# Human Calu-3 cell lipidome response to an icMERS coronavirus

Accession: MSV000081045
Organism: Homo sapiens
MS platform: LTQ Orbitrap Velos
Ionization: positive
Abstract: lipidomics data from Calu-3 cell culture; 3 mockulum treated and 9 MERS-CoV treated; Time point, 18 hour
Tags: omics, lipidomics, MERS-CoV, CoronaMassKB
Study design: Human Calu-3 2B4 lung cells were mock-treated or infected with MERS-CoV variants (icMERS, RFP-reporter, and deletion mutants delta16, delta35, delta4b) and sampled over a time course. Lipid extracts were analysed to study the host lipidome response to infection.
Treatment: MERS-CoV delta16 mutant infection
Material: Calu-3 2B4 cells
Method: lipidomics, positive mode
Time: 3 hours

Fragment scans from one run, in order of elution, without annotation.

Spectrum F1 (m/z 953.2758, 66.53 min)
{"peaks": [[574.5217, 18], [622.3838, 19], [867.6344, 69], [868.8577, 39], [893.0347, 33], [893.7512, 96], [894.6653, 64], [895.4874, 23], [904.2342, 67], [917.9264, 32], [935.0026, 72], [935.8825, 100], [936.8052, 30], [945.0307, 22]]}

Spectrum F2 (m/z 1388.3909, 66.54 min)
{"peaks": [[92.0844, 81], [325.9815, 88], [696.2073, 82], [812.1008, 100], [1082.8276, 87], [1149.0527, 94], [1376.0593, 97]]}

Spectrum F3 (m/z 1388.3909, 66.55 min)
{"peaks": [[1339.4613, 100], [1370.3394, 88]]}

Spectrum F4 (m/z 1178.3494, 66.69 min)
{"peaks": [[905.5094, 3], [907.3772, 4], [1128.2892, 14], [1129.3462, 100]]}

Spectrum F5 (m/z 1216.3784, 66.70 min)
{"peaks": [[556.3669, 23], [599.4102, 25], [615.4285, 29], [657.5392, 20], [698.2522, 45], [768.6993, 30], [879.4951, 36], [906.5955, 22], [969.8461, 26], [985.2446, 54], [1033.2561, 36], [1119.1581, 61], [1199.5359, 100], [1200.2473, 60]]}

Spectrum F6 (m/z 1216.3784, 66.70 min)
{"peaks": [[400.4821, 48], [536.4303, 52], [805.7692, 55], [852.2788, 51], [855.7179, 48], [976.7499, 40], [1073.8689, 45], [1108.8372, 38], [1128.2413, 36], [1154.4290, 42], [1161.5468, 74], [1171.9865, 37], [1198.0410, 100], [1199.7401, 60]]}

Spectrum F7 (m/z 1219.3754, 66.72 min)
{"peaks": [[420.9677, 20], [591.4349, 26], [610.5372, 36], [777.6470, 24], [816.0704, 21], [881.3516, 50], [920.0766, 21], [1019.9099, 21], [1105.3494, 20], [1131.1038, 88], [1131.9418, 45], [1175.9955, 23], [1201.2788, 100], [1202.1917, 79]]}

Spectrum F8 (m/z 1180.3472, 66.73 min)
{"peaks": [[1130.4377, 23], [1131.3284, 100]]}

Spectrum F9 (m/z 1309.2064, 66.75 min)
{"peaks": [[1101.1545, 5], [1115.2070, 4], [1188.3224, 6], [1189.1738, 24], [1203.0251, 2], [1277.0764, 100], [1293.2155, 12]]}

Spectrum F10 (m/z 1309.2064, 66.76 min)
{"peaks": [[1100.1669, 5], [1114.1191, 5], [1187.1649, 4], [1188.1488, 23], [1276.0803, 100], [1276.7537, 3], [1291.5977, 4], [1292.2445, 10]]}

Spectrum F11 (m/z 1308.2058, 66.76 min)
{"peaks": [[1099.0380, 6], [1113.1976, 5], [1186.4788, 3], [1187.1156, 27], [1275.0521, 100], [1290.3246, 3], [1291.1973, 11]]}

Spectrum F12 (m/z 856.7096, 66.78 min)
{"peaks": [[184.0224, 100], [592.6203, 3], [715.8550, 9], [796.8697, 2], [797.7324, 2], [837.9294, 2], [838.8870, 4]]}

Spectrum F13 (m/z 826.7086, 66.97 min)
{"peaks": [[111.0437, 7], [129.0543, 5], [146.9816, 9], [184.0729, 100], [185.0802, 4], [222.0135, 10], [239.2366, 4], [441.3214, 6], [551.5014, 31], [553.4456, 9], [605.5485, 4], [621.6155, 8], [627.5299, 4], [767.5903, 17]]}

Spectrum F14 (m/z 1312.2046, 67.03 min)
{"peaks": [[1101.8743, 6], [1103.1682, 9], [1116.5122, 3], [1117.2242, 7], [1189.3442, 5], [1190.1981, 19], [1191.1180, 71], [1236.2655, 3], [1252.2006, 3], [1263.3069, 8], [1278.5430, 31], [1279.2294, 100], [1294.4285, 22], [1295.3257, 43]]}

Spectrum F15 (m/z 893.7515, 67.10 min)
{"peaks": [[124.9990, 6], [146.8458, 4], [146.9814, 18], [184.0730, 100], [185.0758, 7], [313.2467, 4], [423.4108, 4], [488.7375, 4], [497.3112, 9], [539.3802, 4], [565.4377, 4], [603.9696, 4], [631.0478, 4], [639.1559, 5]]}

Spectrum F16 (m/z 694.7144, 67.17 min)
{"peaks": [[309.2847, 9], [311.3032, 16], [339.3764, 8], [570.5518, 6], [606.5707, 8], [631.7198, 12], [634.6294, 18], [635.7534, 10], [636.7402, 63], [658.6765, 7], [659.7654, 9], [676.5650, 100], [677.6219, 51], [685.6262, 6]]}

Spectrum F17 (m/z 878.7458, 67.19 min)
{"peaks": [[97.1007, 7], [111.1164, 5], [124.9996, 3], [146.9816, 43], [184.0730, 100], [265.2520, 2], [274.9688, 2], [283.2625, 5], [673.6470, 28], [674.6506, 4], [695.6290, 21], [696.6332, 2], [819.6219, 55], [820.6257, 8]]}

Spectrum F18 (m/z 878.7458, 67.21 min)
{"peaks": [[467.4239, 2], [579.5559, 69], [603.6350, 100], [604.5571, 3], [818.9127, 2], [819.7109, 49], [861.0944, 3], [861.7573, 8]]}

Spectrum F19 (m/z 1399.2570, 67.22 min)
{"peaks": [[549.5554, 6], [577.6213, 5], [823.4917, 22], [851.6107, 14], [1101.0341, 7], [1175.0845, 7], [1189.1211, 21], [1263.1141, 20], [1275.1621, 6], [1277.0304, 100], [1292.2834, 5], [1293.2737, 26], [1351.1626, 35], [1365.3325, 15]]}

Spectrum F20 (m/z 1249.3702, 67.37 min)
{"peaks": [[149.0446, 4], [163.0600, 4], [207.0312, 3], [207.0679, 8], [223.0631, 10], [225.0424, 3], [237.0787, 100], [238.0789, 21], [239.0755, 10], [281.0491, 3]]}

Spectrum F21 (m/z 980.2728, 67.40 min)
{"peaks": [[147.0653, 28], [149.0446, 58], [207.0318, 25], [221.0839, 90], [225.0424, 39], [239.0944, 20], [281.0505, 100], [285.0089, 21], [299.0608, 52], [341.0170, 100], [355.0689, 83], [359.0277, 47], [415.0360, 40], [429.0877, 22]]}

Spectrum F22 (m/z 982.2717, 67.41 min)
{"peaks": [[147.0653, 33], [149.0445, 69], [221.0838, 100], [225.0424, 39], [281.0504, 96], [282.0511, 28], [299.0608, 52], [341.0168, 77], [342.0173, 30], [343.0147, 36], [355.0689, 61], [356.0694, 31], [357.0672, 31], [359.0273, 37]]}

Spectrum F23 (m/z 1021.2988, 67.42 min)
{"peaks": [[585.6624, 25], [612.6946, 34], [613.7161, 73], [700.7817, 27], [793.8257, 29], [851.8185, 36], [878.6855, 50], [960.8206, 25], [961.7623, 72], [962.8394, 30], [985.6808, 26], [992.7775, 28], [1002.8673, 100], [1004.0627, 60]]}

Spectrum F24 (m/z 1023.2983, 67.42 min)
{"peaks": [[430.5296, 19], [503.1957, 18], [515.4028, 20], [529.4467, 24], [767.5789, 20], [878.7180, 19], [880.1318, 30], [938.1902, 53], [945.6368, 17], [963.7596, 28], [965.1656, 45], [987.7736, 27], [1001.8870, 23], [1005.6719, 100]]}

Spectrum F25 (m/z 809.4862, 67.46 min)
{"peaks": [[340.0224, 17], [417.4787, 49], [435.4844, 100], [791.9004, 5], [792.5141, 10]]}

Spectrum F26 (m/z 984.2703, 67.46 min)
{"peaks": [[147.0653, 42], [149.0446, 81], [221.0840, 100], [223.0804, 39], [225.0426, 37], [281.0504, 91], [282.0512, 48], [283.0478, 52], [299.0612, 41], [341.0165, 66], [342.0171, 50], [343.0148, 63], [355.0686, 42], [357.0671, 59]]}

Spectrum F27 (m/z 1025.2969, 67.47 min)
{"peaks": [[309.3441, 30], [435.3363, 28], [711.7098, 36], [768.0674, 24], [797.1177, 45], [893.2026, 38], [937.7811, 31], [941.6227, 27], [965.0409, 36], [965.7076, 28], [984.1678, 34], [997.7792, 36], [1007.1646, 50], [1008.2665, 100]]}

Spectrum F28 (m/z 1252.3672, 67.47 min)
{"peaks": [[113.0588, 4], [163.0609, 6], [207.0683, 9], [237.0787, 100], [238.0795, 28], [239.0754, 23], [240.0761, 6], [311.0968, 6], [420.0302, 4], [420.4755, 4], [529.9513, 4], [710.5616, 4], [759.1420, 4], [1022.8355, 4]]}

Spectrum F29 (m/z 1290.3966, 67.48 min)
{"peaks": [[825.1001, 35], [828.0209, 42], [897.9358, 36], [921.9457, 52], [932.1277, 38], [1045.8722, 34], [1187.1395, 65], [1202.8280, 32], [1230.8518, 77], [1232.3052, 96], [1244.2373, 39], [1251.2130, 37], [1273.1893, 100], [1274.3844, 67]]}

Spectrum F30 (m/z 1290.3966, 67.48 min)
{"peaks": [[683.7341, 51], [782.0223, 34], [843.9510, 52], [866.8569, 36], [1167.2281, 39], [1188.2042, 54], [1191.0083, 45], [1201.0560, 74], [1229.5242, 38], [1246.3768, 66], [1247.6196, 42], [1259.0466, 36], [1267.7928, 57], [1272.0637, 100]]}

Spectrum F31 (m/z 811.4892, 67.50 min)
{"peaks": [[184.0410, 6], [339.9432, 18], [341.1032, 9], [341.9493, 12], [417.4247, 56], [418.4056, 40], [419.4293, 43], [435.4341, 100], [436.5226, 89], [437.4478, 85], [751.5214, 31], [752.5673, 18], [793.2935, 21], [794.3591, 33]]}

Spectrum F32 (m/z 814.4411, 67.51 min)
{"peaks": [[95.0844, 4], [184.0728, 100], [185.0761, 3], [207.9980, 6], [339.2887, 43], [367.3183, 6], [378.4053, 4], [392.2921, 4], [395.3502, 5], [423.3813, 24], [451.4133, 6], [476.3857, 6], [479.4788, 4], [814.4444, 99]]}

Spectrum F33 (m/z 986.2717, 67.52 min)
{"peaks": [[281.0549, 56], [282.0522, 48], [283.0446, 82], [284.0375, 37], [343.0474, 42], [357.0874, 56], [430.1536, 39], [431.1319, 100], [432.1321, 79], [433.1340, 76], [505.1865, 66], [506.1719, 61], [507.1506, 69], [508.1673, 32]]}

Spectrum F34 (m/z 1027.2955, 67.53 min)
{"peaks": [[466.3950, 20], [506.8291, 14], [579.8937, 17], [753.5929, 14], [883.8684, 17], [939.1083, 13], [953.9541, 17], [966.9755, 32], [967.9694, 39], [978.4116, 22], [982.0452, 13], [997.9188, 20], [1009.2201, 100], [1010.1514, 76]]}

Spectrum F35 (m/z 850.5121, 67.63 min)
{"peaks": [[97.1009, 4], [124.9998, 6], [146.9816, 36], [184.0730, 100], [274.9687, 5], [314.9045, 6], [315.9025, 11], [316.9032, 19], [398.9941, 24], [399.9952, 30], [400.9960, 69], [645.6119, 3], [674.9463, 7], [764.8476, 3]]}

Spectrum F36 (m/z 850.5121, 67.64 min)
{"peaks": [[184.0510, 5], [576.5137, 5], [577.6034, 4], [651.6281, 4], [667.7271, 3], [709.6116, 3], [749.6895, 2], [768.7758, 3], [791.6118, 100], [807.7206, 4], [832.0563, 3], [832.8317, 5], [833.8715, 3]]}

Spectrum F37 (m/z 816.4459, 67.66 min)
{"peaks": [[184.0182, 100], [184.9673, 5], [393.3783, 5], [477.4985, 9], [478.5576, 7], [631.6530, 11], [675.7694, 79], [756.0060, 5], [756.7853, 5], [757.6381, 12], [758.5593, 5], [797.9286, 14], [798.8084, 32], [799.7755, 20]]}

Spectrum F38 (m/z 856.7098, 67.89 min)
{"peaks": [[183.9702, 100], [592.5163, 3], [796.6891, 3], [797.7147, 2], [837.9304, 2], [838.8857, 4]]}

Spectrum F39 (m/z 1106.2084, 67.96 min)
{"peaks": [[296.3311, 7], [297.3343, 4], [535.6010, 2], [552.6079, 58], [553.6105, 100], [554.6130, 47], [555.6151, 6]]}

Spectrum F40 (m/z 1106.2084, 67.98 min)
{"peaks": [[552.9399, 91], [553.6206, 100], [554.3970, 40]]}

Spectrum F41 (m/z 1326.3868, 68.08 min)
{"peaks": [[149.0441, 4], [163.0600, 6], [207.0686, 5], [221.0827, 2], [223.0630, 10], [237.0789, 100], [238.0795, 34], [239.0755, 26], [240.0789, 3], [311.0939, 4], [524.5508, 2], [580.3243, 2], [658.7798, 2], [707.0214, 2]]}

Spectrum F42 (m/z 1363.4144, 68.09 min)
{"peaks": [[656.3353, 22], [752.8663, 22], [779.7063, 25], [829.8036, 26], [977.0254, 18], [997.8362, 20], [1222.8856, 19], [1232.2780, 50], [1271.9678, 24], [1286.1982, 30], [1304.2303, 55], [1306.5474, 22], [1345.6234, 28], [1346.2960, 100]]}

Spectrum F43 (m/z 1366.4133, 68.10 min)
{"peaks": [[640.6269, 61], [747.6284, 57], [760.2914, 79], [808.8030, 48], [814.7335, 73], [847.4167, 49], [969.2267, 50], [1196.3373, 69], [1282.2526, 52], [1323.6010, 48], [1330.2224, 84], [1339.3892, 52], [1348.2877, 74], [1349.1266, 100]]}

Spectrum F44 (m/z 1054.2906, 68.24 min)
{"peaks": [[147.0655, 30], [149.0447, 54], [207.0320, 24], [221.0842, 100], [225.0426, 41], [281.0507, 92], [282.0512, 28], [299.0609, 44], [341.0171, 61], [342.0177, 28], [355.0693, 94], [356.0701, 48], [359.0282, 30], [415.0363, 29]]}

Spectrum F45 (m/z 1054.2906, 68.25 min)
{"peaks": [[147.0653, 24], [149.0446, 46], [207.0318, 21], [221.0839, 83], [225.0424, 33], [239.0945, 18], [266.9986, 20], [281.0504, 84], [285.0091, 25], [299.0608, 42], [341.0170, 65], [355.0689, 100], [359.0278, 32], [415.0357, 32]]}

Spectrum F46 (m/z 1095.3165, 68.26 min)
{"peaks": [[513.6647, 46], [771.6703, 49], [798.6039, 48], [910.6957, 56], [934.3965, 100], [937.3575, 52], [1022.2326, 48], [1024.4000, 53], [1033.9666, 69], [1036.8987, 87], [1038.2345, 74], [1045.2928, 50], [1078.1200, 67], [1079.1147, 45]]}

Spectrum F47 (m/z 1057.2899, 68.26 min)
{"peaks": [[147.0654, 35], [149.0446, 68], [221.0841, 100], [222.0846, 35], [225.0425, 44], [281.0507, 92], [282.0511, 44], [283.0481, 33], [299.0608, 43], [341.0171, 53], [342.0176, 40], [355.0692, 79], [356.0700, 56], [357.0673, 50]]}

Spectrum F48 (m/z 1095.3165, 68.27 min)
{"peaks": [[490.5339, 50], [491.4350, 33], [511.5788, 30], [512.5336, 26], [518.6992, 27], [901.0726, 29], [1007.1693, 50], [1034.5670, 66], [1035.4454, 36], [1036.0999, 93], [1037.7716, 30], [1076.5105, 59], [1077.2183, 73], [1078.3379, 100]]}

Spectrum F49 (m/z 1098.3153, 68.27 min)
{"peaks": [[283.2367, 41], [392.4290, 66], [445.2125, 30], [472.2974, 41], [787.6875, 27], [824.8371, 39], [868.0051, 28], [872.9271, 36], [902.6393, 35], [1013.8102, 88], [1038.0173, 100], [1060.9767, 34], [1080.0883, 45], [1080.8047, 40]]}

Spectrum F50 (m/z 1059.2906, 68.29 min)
{"peaks": [[149.0447, 79], [221.0841, 100], [222.0849, 47], [223.0806, 50], [225.0425, 41], [281.0506, 75], [282.0511, 51], [283.0478, 69], [342.0177, 41], [343.0149, 52], [355.0692, 56], [356.0699, 56], [357.0670, 76], [358.0674, 42]]}

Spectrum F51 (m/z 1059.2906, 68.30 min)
{"peaks": [[281.0136, 25], [282.0281, 18], [283.0117, 27], [355.0640, 41], [356.0607, 42], [357.0629, 60], [358.0600, 34], [359.0437, 18], [430.1257, 18], [431.1198, 29], [432.1027, 22], [505.1238, 24], [506.1176, 21], [1059.2960, 100]]}

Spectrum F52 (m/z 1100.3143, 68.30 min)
{"peaks": [[466.3729, 56], [489.8055, 36], [490.4263, 64], [518.5021, 100], [548.7780, 41], [589.6400, 34], [776.9919, 29], [789.9253, 33], [941.8719, 31], [1044.7422, 31], [1053.0641, 36], [1055.8829, 32], [1082.1442, 40], [1083.0966, 57]]}

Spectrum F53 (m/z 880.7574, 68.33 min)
{"peaks": [[183.9882, 4], [553.4929, 4], [579.5110, 49], [581.5616, 13], [605.5781, 100], [820.6738, 7], [821.6742, 10], [862.9993, 5], [863.7425, 10]]}

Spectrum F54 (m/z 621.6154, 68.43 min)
{"peaks": [[141.0803, 12], [155.1510, 11], [169.1162, 11], [197.1595, 11], [297.2938, 22], [309.3115, 23], [337.3859, 11], [407.4529, 11], [509.3040, 11], [561.5400, 21], [565.3298, 30], [602.9597, 22], [603.7268, 100], [604.7096, 32]]}

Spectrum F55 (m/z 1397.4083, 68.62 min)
{"peaks": [[149.0447, 3], [163.0601, 5], [207.0320, 3], [207.0682, 8], [221.0843, 4], [223.0635, 11], [225.0425, 3], [237.0791, 100], [238.0797, 15], [281.0501, 3], [299.0621, 2], [311.0974, 6], [312.0982, 2]]}

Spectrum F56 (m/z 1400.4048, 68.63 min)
{"peaks": [[163.0606, 4], [207.0317, 3], [207.0676, 9], [221.0841, 3], [223.0637, 9], [224.0653, 3], [225.0435, 3], [237.0789, 100], [238.0791, 31], [239.0753, 23], [240.0751, 3], [281.0518, 5], [299.0602, 3], [311.0984, 3]]}

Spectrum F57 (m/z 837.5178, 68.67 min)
{"peaks": [[339.9830, 15], [361.3616, 2], [445.5150, 58], [462.0222, 3], [463.4923, 100], [778.7024, 8], [819.9119, 4], [820.5493, 9]]}

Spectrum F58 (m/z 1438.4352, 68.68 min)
{"peaks": [[590.6287, 46], [811.8025, 70], [812.5419, 38], [823.5559, 69], [837.6088, 48], [849.3154, 55], [850.6431, 91], [852.5745, 40], [863.6565, 47], [1315.8115, 42], [1345.1176, 44], [1410.3434, 37], [1421.5393, 100], [1422.3260, 68]]}

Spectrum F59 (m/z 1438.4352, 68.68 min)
{"peaks": [[589.5160, 45], [812.5425, 30], [836.5475, 37], [845.6527, 28], [849.5139, 100], [863.5802, 73], [864.6647, 55], [875.6177, 25], [877.6788, 36], [1229.6353, 48], [1252.9504, 26], [1360.2455, 32], [1395.5880, 37], [1420.2429, 50]]}

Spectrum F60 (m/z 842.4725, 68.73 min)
{"peaks": [[313.2032, 5], [392.2917, 5], [451.4604, 2], [495.4924, 21], [521.5040, 23], [569.4780, 9], [571.5375, 3], [597.5233, 15], [625.5654, 11], [807.8410, 3], [823.9036, 3], [824.9966, 6], [825.7721, 39], [842.4706, 100]]}

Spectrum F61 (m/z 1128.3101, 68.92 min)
{"peaks": [[147.0653, 31], [149.0446, 56], [207.0318, 31], [221.0840, 100], [225.0425, 47], [281.0507, 83], [282.0513, 27], [285.0091, 31], [299.0610, 40], [341.0171, 83], [342.0179, 33], [355.0692, 83], [356.0697, 38], [359.0281, 38]]}

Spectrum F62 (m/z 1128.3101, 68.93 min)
{"peaks": [[147.0655, 29], [149.0447, 53], [207.0321, 30], [221.0842, 100], [225.0427, 44], [266.9987, 27], [281.0508, 87], [285.0093, 29], [299.0612, 46], [341.0174, 91], [355.0694, 93], [359.0282, 45], [400.9838, 24], [415.0362, 28]]}

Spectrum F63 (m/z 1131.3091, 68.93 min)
{"peaks": [[147.0654, 36], [149.0446, 58], [221.0841, 100], [222.0848, 31], [225.0423, 49], [281.0506, 77], [282.0512, 34], [299.0611, 41], [341.0172, 69], [342.0178, 43], [343.0152, 34], [355.0694, 68], [356.0697, 44], [359.0280, 35]]}

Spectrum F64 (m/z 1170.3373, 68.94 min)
{"peaks": [[588.6295, 29], [822.9588, 34], [824.7933, 30], [829.7921, 54], [883.0745, 33], [964.3909, 71], [977.8350, 31], [1012.7231, 37], [1057.0785, 41], [1061.5117, 100], [1070.9653, 70], [1109.3895, 91], [1130.4353, 69], [1153.2462, 63]]}

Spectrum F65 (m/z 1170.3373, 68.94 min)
{"peaks": [[399.3539, 42], [547.7706, 52], [605.6890, 28], [774.7557, 64], [880.7823, 51], [885.7477, 37], [945.7961, 30], [1086.2500, 69], [1112.4594, 32], [1120.8647, 62], [1148.9120, 29], [1152.1724, 100], [1153.1461, 30], [1163.6371, 29]]}

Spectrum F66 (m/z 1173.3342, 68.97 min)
{"peaks": [[443.0848, 75], [590.5209, 59], [862.7792, 50], [893.9700, 48], [920.8856, 51], [972.3860, 73], [1008.4104, 47], [1017.1414, 33], [1071.5576, 36], [1128.4293, 49], [1130.6082, 33], [1134.0189, 72], [1146.6005, 27], [1155.8616, 100]]}

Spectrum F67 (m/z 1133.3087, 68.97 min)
{"peaks": [[149.0446, 74], [221.0840, 100], [222.0845, 42], [223.0804, 43], [225.0424, 47], [281.0505, 73], [282.0512, 45], [283.0480, 45], [341.0168, 48], [342.0175, 43], [343.0150, 55], [355.0693, 53], [356.0699, 46], [357.0673, 60]]}

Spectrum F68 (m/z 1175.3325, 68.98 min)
{"peaks": [[448.4861, 54], [567.5919, 32], [586.6446, 29], [588.6331, 32], [944.8402, 42], [1059.1801, 31], [1062.1090, 27], [1080.9315, 37], [1089.0748, 30], [1090.6494, 33], [1113.0226, 100], [1115.5394, 26], [1157.7190, 77], [1158.3904, 47]]}

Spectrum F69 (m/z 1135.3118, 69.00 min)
{"peaks": [[149.0446, 84], [221.0841, 100], [222.0846, 57], [223.0804, 68], [225.0427, 51], [281.0505, 62], [283.0477, 77], [342.0168, 47], [343.0146, 76], [344.0152, 52], [355.0690, 45], [356.0702, 44], [357.0669, 82], [358.0671, 60]]}

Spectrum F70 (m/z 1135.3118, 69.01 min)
{"peaks": [[283.0172, 2], [343.0228, 3], [355.0872, 3], [356.1006, 3], [357.0728, 6], [358.0573, 4], [359.0657, 3], [429.1107, 2], [430.1147, 3], [431.1082, 6], [432.1359, 5], [433.1141, 4], [434.1116, 2], [1135.3022, 100]]}

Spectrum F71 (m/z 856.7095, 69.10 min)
{"peaks": [[183.9827, 100], [509.6001, 3], [535.5333, 5], [611.6089, 2], [769.6507, 3], [771.6429, 2], [796.8148, 4], [797.6983, 4], [798.7244, 4], [837.8380, 3], [838.9266, 9], [839.7828, 12]]}

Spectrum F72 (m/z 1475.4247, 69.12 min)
{"peaks": [[854.6567, 4], [871.6669, 3], [872.5142, 5], [873.6324, 5], [875.7032, 4], [881.6613, 3], [882.6781, 3], [899.6416, 4], [900.6874, 7], [1130.1388, 5], [1203.6467, 3], [1204.4329, 4], [1425.2863, 18], [1426.4388, 100]]}

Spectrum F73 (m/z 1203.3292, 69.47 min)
{"peaks": [[147.0652, 29], [149.0446, 57], [207.0322, 31], [221.0840, 100], [225.0426, 45], [266.9985, 27], [281.0506, 91], [285.0086, 26], [299.0603, 40], [341.0170, 63], [355.0690, 60], [356.0718, 21], [359.0278, 31], [415.0349, 22]]}

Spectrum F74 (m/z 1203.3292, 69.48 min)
{"peaks": [[147.0653, 35], [149.0445, 61], [221.0840, 100], [225.0426, 52], [239.0939, 22], [281.0506, 91], [282.0512, 29], [285.0078, 23], [299.0613, 50], [341.0165, 75], [342.0165, 24], [355.0692, 72], [356.0683, 31], [359.0266, 34]]}

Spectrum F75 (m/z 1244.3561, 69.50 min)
{"peaks": [[544.3786, 100], [637.3564, 44], [641.9963, 48], [803.7084, 84], [909.8480, 37], [972.8423, 51], [1045.2614, 46], [1160.8909, 55], [1162.9358, 53], [1169.9694, 39], [1184.2703, 59], [1221.6901, 41], [1227.2311, 76], [1228.1649, 39]]}

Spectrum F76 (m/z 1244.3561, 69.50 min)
{"peaks": [[495.6841, 15], [590.7726, 17], [596.6739, 18], [616.7635, 28], [631.4246, 17], [641.8346, 15], [648.1619, 20], [692.9242, 15], [1159.9551, 24], [1185.6925, 31], [1213.1997, 25], [1222.6580, 17], [1226.1082, 100], [1228.4534, 16]]}

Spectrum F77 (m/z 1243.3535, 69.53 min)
{"peaks": [[528.6569, 25], [616.7483, 59], [680.7885, 27], [820.8773, 58], [905.2946, 27], [971.9925, 23], [1088.2040, 31], [1157.1176, 68], [1183.3104, 93], [1184.0168, 38], [1192.3553, 69], [1214.5098, 39], [1225.4991, 100], [1226.2312, 46]]}

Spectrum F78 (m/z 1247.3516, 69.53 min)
{"peaks": [[648.6760, 27], [686.5454, 21], [838.6992, 20], [903.7705, 17], [1018.1287, 18], [1160.3234, 55], [1169.2510, 57], [1187.3666, 18], [1189.2612, 31], [1192.7247, 15], [1209.1271, 22], [1229.3126, 53], [1230.2281, 100], [1239.1396, 31]]}

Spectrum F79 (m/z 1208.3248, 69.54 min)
{"peaks": [[149.0440, 87], [160.0625, 47], [207.0317, 46], [221.0826, 91], [279.1835, 44], [281.0506, 100], [283.0486, 75], [285.0101, 52], [357.0658, 49], [424.0166, 48], [615.6439, 44], [658.8322, 47], [835.3493, 59], [1061.9836, 67]]}

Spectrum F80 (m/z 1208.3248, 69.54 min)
{"peaks": [[281.0002, 7], [283.0164, 6], [355.1321, 7], [356.0434, 7], [357.0291, 11], [358.0073, 6], [429.1833, 7], [430.0887, 9], [431.0935, 16], [432.0630, 11], [433.1010, 8], [505.1127, 7], [507.1282, 7], [1208.3362, 100]]}

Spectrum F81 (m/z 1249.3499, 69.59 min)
{"peaks": [[392.3600, 20], [547.7979, 19], [766.7585, 22], [931.7919, 18], [949.1647, 18], [1022.8054, 18], [1127.0497, 17], [1176.3412, 18], [1189.9377, 24], [1192.6544, 18], [1200.3533, 25], [1231.2618, 100], [1232.2566, 46], [1240.8307, 23]]}

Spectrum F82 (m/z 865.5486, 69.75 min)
{"peaks": [[340.0302, 15], [473.5639, 67], [490.2880, 3], [491.5696, 100], [805.7390, 3], [806.7127, 4], [846.9800, 3], [848.0669, 7], [848.7089, 4]]}

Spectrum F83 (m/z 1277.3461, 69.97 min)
{"peaks": [[147.0653, 30], [149.0446, 58], [207.0315, 29], [221.0838, 100], [225.0422, 52], [266.9984, 28], [281.0503, 93], [285.0086, 29], [299.0605, 47], [341.0171, 74], [342.0172, 24], [355.0689, 67], [356.0701, 26], [359.0277, 31]]}

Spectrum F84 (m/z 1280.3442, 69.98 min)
{"peaks": [[147.0655, 35], [149.0446, 72], [207.0318, 25], [221.0839, 100], [222.0841, 25], [225.0428, 55], [281.0506, 87], [282.0510, 37], [283.0475, 33], [285.0091, 25], [299.0604, 40], [341.0172, 47], [342.0180, 30], [355.0688, 52]]}

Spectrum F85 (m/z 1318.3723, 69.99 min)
{"peaks": [[547.6698, 22], [687.5198, 27], [691.6428, 38], [776.5638, 36], [814.6833, 22], [869.0615, 37], [902.6119, 28], [1163.5551, 24], [1201.1720, 40], [1211.5613, 40], [1260.1117, 28], [1283.2096, 33], [1301.3333, 100], [1302.3922, 58]]}

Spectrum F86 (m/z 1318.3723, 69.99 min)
{"peaks": [[566.7571, 40], [569.5494, 41], [683.5934, 41], [711.0034, 33], [1089.9567, 37], [1124.0962, 43], [1175.8667, 35], [1230.3047, 35], [1259.1874, 35], [1260.5521, 50], [1275.1490, 35], [1277.5240, 59], [1283.1346, 57], [1300.3613, 100]]}

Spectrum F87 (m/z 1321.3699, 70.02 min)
{"peaks": [[484.4889, 60], [519.4766, 51], [739.9500, 100], [758.6795, 46], [799.7460, 82], [825.7451, 53], [980.0197, 66], [1038.2301, 61], [1138.0049, 68], [1210.8680, 54], [1233.2025, 50], [1236.1920, 44], [1257.9718, 63], [1303.2394, 100]]}

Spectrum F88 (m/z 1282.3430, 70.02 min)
{"peaks": [[147.0653, 43], [149.0443, 56], [207.0307, 42], [221.0838, 100], [222.0846, 41], [225.0433, 62], [281.0502, 79], [282.0494, 67], [283.0492, 45], [299.0626, 46], [343.0149, 61], [355.0679, 47], [357.0660, 54], [359.0295, 38]]}

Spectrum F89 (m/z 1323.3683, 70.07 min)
{"peaks": [[572.1990, 23], [700.5161, 27], [743.1023, 21], [980.0329, 19], [1040.0496, 20], [1200.2161, 24], [1263.4268, 100], [1271.9907, 30], [1273.7659, 19], [1279.5677, 18], [1287.2155, 38], [1292.6747, 26], [1305.4519, 56], [1306.3724, 56]]}

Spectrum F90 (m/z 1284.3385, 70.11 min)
{"peaks": [[282.0197, 35], [283.0547, 35], [355.1537, 41], [356.1026, 42], [357.0898, 100], [358.0752, 73], [359.1922, 53], [429.1708, 36], [431.1177, 69], [432.1520, 67], [433.1371, 58], [505.1757, 35], [506.2097, 32], [507.2935, 44]]}

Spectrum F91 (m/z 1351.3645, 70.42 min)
{"peaks": [[147.0652, 28], [149.0447, 76], [207.0316, 36], [221.0838, 100], [225.0424, 63], [266.9980, 30], [281.0503, 97], [282.0513, 28], [285.0092, 33], [299.0610, 48], [341.0169, 75], [342.0179, 26], [355.0687, 62], [359.0279, 31]]}
